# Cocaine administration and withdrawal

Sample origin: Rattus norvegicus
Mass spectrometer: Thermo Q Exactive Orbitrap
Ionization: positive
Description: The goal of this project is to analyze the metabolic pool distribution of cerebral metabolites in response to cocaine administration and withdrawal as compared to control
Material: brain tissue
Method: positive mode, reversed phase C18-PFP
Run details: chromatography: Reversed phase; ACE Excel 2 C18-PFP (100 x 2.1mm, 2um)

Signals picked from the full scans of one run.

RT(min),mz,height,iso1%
1.96,389.1,5.8e4,40
1.96,293.3,3.2e4,-
1.97,536.6,1.3e5,30
1.97,503.9,7.7e4,27
1.97,549.2,3.8e4,53
1.98,382.2,1.4e5,28
1.98,787.8,1.0e5,-
1.98,536.1,5.3e4,-
1.98,528.6,4.3e4,-
1.98,542.3,3.9e4,32
1.98,226.2,3.8e4,-
1.98,714.6,3.4e4,-
1.98,353.2,3.3e4,-
1.98,343.2,1.3e5,-
1.98,212.1,9.1e4,-
1.98,514.0,7.5e4,18
1.98,449.1,5.4e4,25
1.98,501.2,5.1e4,44
1.99,189.1,8.1e4,-
1.99,681.9,4.6e4,-
1.99,513.7,3.9e4,35
1.99,298.1,3.7e4,-
1.99,499.2,3.6e4,-
1.99,514.4,3.4e4,-
2.00,334.2,4.3e4,-
2.00,252.2,3.4e4,-
2.00,467.5,3.4e4,-
2.00,133.1,1.2e5,17
2.00,150.1,1.1e5,-
2.00,219.2,5.8e4,-
2.01,445.9,7.4e4,-
2.01,246.2,3.6e4,-
2.01,434.5,5.5e4,-
2.02,260.2,4.1e4,-
2.02,524.9,3.0e4,-
2.03,319.0,4.1e4,-
2.03,445.1,3.6e4,-
2.03,460.2,3.2e4,-
2.03,337.1,3.1e4,-
2.04,384.2,9.6e4,37
